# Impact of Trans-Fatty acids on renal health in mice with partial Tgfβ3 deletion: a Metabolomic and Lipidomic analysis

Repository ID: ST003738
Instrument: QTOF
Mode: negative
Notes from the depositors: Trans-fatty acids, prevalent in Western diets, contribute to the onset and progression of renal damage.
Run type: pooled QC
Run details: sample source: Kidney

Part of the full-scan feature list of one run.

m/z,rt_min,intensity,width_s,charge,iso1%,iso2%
68.996,19.04,9.7e2,17,-,-,-
646.614,19.06,2.7e3,10,1,41,-
1112.171,19.07,1.7e3,177,-,-,-
1114.148,19.12,1.9e3,178,-,-,-
386.983,19.12,1.2e3,264,-,-,-
779.540,19.14,2.4e3,11,1,51,-
769.507,19.14,1.3e3,14,1,54,-
838.577,19.14,1.2e3,29,-,-,-
311.962,19.17,1.3e3,260,-,-,-
828.460,19.17,1.1e3,17,-,-,-
534.019,19.19,1.8e3,269,-,-,-
765.623,19.19,1.2e3,22,-,-,-
1100.146,19.21,1.9e3,156,-,-,-
460.001,19.21,1.9e3,283,-,-,-
592.051,19.21,9.8e2,81,-,-,-
1103.141,19.22,1.4e3,173,-,-,-
522.993,19.22,1.1e3,44,-,-,-
329.029,19.24,1.5e3,256,-,-,-
225.916,19.24,1.3e3,377,-,-,-
1097.196,19.26,1.4e3,169,-,-,-
430.008,19.26,1.1e3,67,-,-,-
1115.145,19.27,1.9e3,154,1,108,-
860.636,19.27,1.1e3,16,-,-,-
188.947,19.27,1.0e3,38,-,-,-
330.953,19.31,1.6e3,4,-,-,-
356.029,19.32,1.3e3,195,-,-,-
523.989,19.32,1.3e3,223,-,-,-
96.939,19.32,1.0e3,37,-,-,-
121.029,19.34,9.8e2,12,-,-,-
1102.142,19.37,2.1e3,180,-,-,-
596.010,19.37,2.0e3,243,-,-,-
448.976,19.37,1.4e3,209,-,-,-
381.232,19.37,9.6e2,49,-,-,-
449.971,19.39,1.7e3,196,-,-,-
670.029,19.39,1.7e3,249,-,-,-
255.941,19.39,1.3e3,161,-,-,-
1117.140,19.41,1.5e3,191,1,78,-
1128.166,19.41,1.3e3,197,-,-,-
327.184,19.41,1.2e3,524,-,-,-
671.029,19.41,1.2e3,133,-,-,-
61.989,19.41,9.6e2,14,-,-,-
521.992,19.44,2.3e3,239,-,-,-
444.019,19.44,1.4e3,182,-,-,-
327.183,19.44,1.0e3,9,-,-,-
182.897,19.46,1.1e3,59,-,-,-
344.863,19.47,1.1e3,23,-,-,-
1124.169,19.49,2.8e3,185,-,-,-
1126.168,19.49,2.6e3,193,-,-,-
871.690,19.49,1.5e3,43,1,57,-
1096.195,19.49,1.4e3,162,-,-,-
494.877,19.49,9.8e2,92,-,-,-
233.861,19.51,1.1e3,122,-,-,-
96.939,19.54,9.6e2,33,-,-,-
1127.168,19.57,1.7e3,179,-,-,-
188.947,19.57,9.7e2,16,-,-,-
518.037,19.59,1.0e3,69,-,-,-
456.862,19.59,9.7e2,30,-,-,-
157.931,19.61,9.8e2,24,-,-,-
794.432,19.64,2.8e3,12,1,41,62
814.489,19.64,2.1e3,11,1,56,-
110.979,19.64,1.2e3,9,-,-,-
991.637,19.64,1.0e3,39,-,-,-
1125.170,19.66,2.7e3,187,-,-,-
1004.612,19.66,2.3e3,38,-,-,-
849.663,19.66,1.4e3,39,1,78,-
1006.622,19.66,1.3e3,51,-,-,-
150.962,19.66,1.1e3,34,-,-,-
790.482,19.66,1.0e3,8,-,-,-
465.920,19.66,1.0e3,93,-,-,-
804.461,19.67,3.3e3,12,1,51,40
244.983,19.67,9.7e2,11,-,-,-
1027.602,19.69,1.4e3,58,-,-,-
706.635,19.69,1.1e3,10,-,-,-
996.667,19.71,1.5e3,42,-,-,-
1005.618,19.72,2.4e3,44,-,-,-
456.006,19.74,9.9e2,7,-,-,-
1007.622,19.74,9.8e2,41,-,-,-
995.664,19.76,2.7e3,43,-,-,-
145.897,19.76,1.5e3,106,-,-,-
990.636,19.77,1.5e3,50,-,-,-
799.670,19.77,1.4e3,31,1,60,-
1063.651,19.77,9.6e2,37,-,-,-
711.626,19.81,3.7e3,12,1,51,-
256.934,19.81,1.6e3,294,-,-,-
762.622,19.81,1.4e3,12,-,-,-
684.606,19.82,3.0e3,12,1,56,40
648.630,19.82,2.2e3,13,1,55,-
776.572,19.82,1.5e3,11,1,78,-
773.494,19.82,1.5e3,10,1,46,77
791.557,19.82,1.3e3,9,-,-,-
789.551,19.82,1.0e3,15,-,-,-
779.571,19.84,1.5e3,13,-,-,-
861.540,19.84,1.4e3,12,-,-,-
301.932,19.87,1.6e3,269,-,-,-
92.902,19.87,9.9e2,34,-,-,-
918.670,19.94,3.1e3,17,1,72,28
746.045,19.94,1.0e3,126,-,-,-
597.010,19.94,9.8e2,124,-,-,-
1184.192,19.99,1.7e3,155,-,-,-
68.996,19.99,1.1e3,12,-,-,-
339.988,20.01,2.5e3,289,-,-,-
1174.165,20.01,1.7e3,155,-,-,-
1178.155,20.07,1.3e3,137,-,-,-
188.933,20.07,1.0e3,8,-,-,-
371.004,20.09,1.0e3,118,-,-,-
241.057,20.11,9.8e2,86,-,-,-
336.875,20.12,1.1e3,12,-,-,-
1088.158,20.14,1.1e3,30,-,-,-
191.930,20.17,1.2e3,24,-,-,-
324.891,20.17,1.1e3,71,-,-,-
336.859,20.17,1.1e3,13,-,-,-
697.653,20.19,1.4e3,10,-,-,-
1191.159,20.21,1.3e3,161,-,-,-
294.954,20.21,1.2e3,76,-,-,-
363.928,20.21,1.2e3,149,-,-,-
402.975,20.21,1.0e3,24,-,-,-
522.992,20.22,1.1e3,93,-,-,-
207.920,20.22,1.0e3,7,-,-,-
953.107,20.22,1.0e3,32,-,-,-
322.889,20.24,1.4e3,62,-,-,-
672.026,20.27,1.2e3,198,-,-,-
188.934,20.27,1.2e3,11,-,-,-
370.003,20.31,2.9e3,291,-,-,-
1175.164,20.31,1.8e3,146,1,110,94
1188.168,20.31,1.5e3,179,-,-,-
1166.133,20.31,9.8e2,77,-,-,-
188.948,20.34,1.4e3,31,-,-,-
740.678,20.36,1.1e3,20,-,-,-
336.870,20.41,1.3e3,8,-,-,-
447.975,20.42,3.3e3,243,-,-,-
459.003,20.42,3.2e3,279,-,-,-
233.945,20.42,1.1e3,26,-,-,-
708.653,20.44,1.3e3,13,-,-,-
328.956,20.46,3.7e3,275,-,-,-
1190.160,20.46,1.7e3,147,-,-,-
329.958,20.46,1.5e3,128,-,-,-
110.981,20.46,1.3e3,42,-,-,-
1094.928,20.49,1.8e3,467,-,-,-
451.969,20.51,1.0e3,47,-,-,-
188.948,20.52,1.1e3,9,-,-,-
1189.165,20.54,1.5e3,157,-,-,-
1171.212,20.54,1.3e3,145,-,-,-
1199.189,20.56,2.2e3,156,-,-,-
350.859,20.56,1.2e3,9,-,-,-
143.936,20.57,1.3e3,8,-,-,-
188.933,20.57,1.3e3,9,-,-,-
371.004,20.57,9.8e2,36,-,-,-
202.933,20.61,1.6e3,67,-,-,-
1172.206,20.61,1.1e3,136,-,-,-
92.902,20.61,1.1e3,52,-,-,-
170.911,20.61,9.7e2,13,-,-,-
1198.188,20.62,2.3e3,157,-,-,-
128.932,20.62,1.2e3,25,-,-,-
340.857,20.62,9.8e2,25,-,-,-
1170.211,20.64,1.1e3,143,-,-,-
303.862,20.64,1.1e3,46,-,-,-
272.867,20.64,9.9e2,11,-,-,-
744.049,20.66,1.3e3,289,-,-,-
1187.188,20.66,1.2e3,160,-,-,-
1162.177,20.71,9.9e2,78,-,-,-
86.976,20.72,1.2e3,32,-,-,-
178.950,20.72,9.6e2,15,-,-,-
1200.187,20.74,2.2e3,153,-,-,-
160.976,20.74,1.2e3,15,-,-,-
236.948,20.76,1.1e3,15,-,-,-
215.867,20.76,9.6e2,58,-,-,-
964.133,20.77,1.0e3,15,-,-,-
97.946,20.79,1.2e3,29,-,-,-
482.815,20.79,1.1e3,49,-,-,-
954.104,20.79,1.1e3,199,-,-,-
68.996,20.81,1.2e3,25,-,-,-
1185.193,20.82,1.6e3,162,-,-,-
1202.185,20.84,1.2e3,149,-,-,-
1192.157,20.84,1.1e3,137,-,-,-
61.989,20.86,1.1e3,32,-,-,-
297.047,20.86,1.1e3,26,-,-,-
291.881,20.86,1.0e3,8,-,-,-
524.848,20.86,1.0e3,21,-,-,-
620.779,20.86,1.0e3,27,-,-,-
150.962,20.86,9.8e2,13,-,-,-
598.007,20.87,1.1e3,259,-,-,-
745.048,20.87,1.1e3,79,-,-,-
239.904,20.87,1.1e3,33,-,-,-
440.887,20.87,1.1e3,69,-,-,-
362.943,20.87,1.1e3,72,-,-,-
592.051,20.87,1.1e3,71,-,-,-
151.895,20.87,1.0e3,25,-,-,-
147.011,20.87,9.7e2,74,-,-,-
336.867,20.91,1.5e3,20,-,-,-
136.863,20.91,1.2e3,219,-,-,-
494.875,20.92,1.4e3,179,-,-,-
722.667,20.92,1.2e3,15,-,-,-
233.947,20.92,9.9e2,12,-,-,-
398.883,20.94,1.1e3,21,-,-,-
1186.189,20.96,1.6e3,167,-,-,-
181.992,20.96,1.0e3,12,-,-,-
225.897,20.96,9.7e2,13,-,-,-
163.978,20.97,1.4e3,31,-,-,-
236.945,20.97,1.2e3,7,-,-,-
92.903,20.97,1.2e3,56,-,-,-
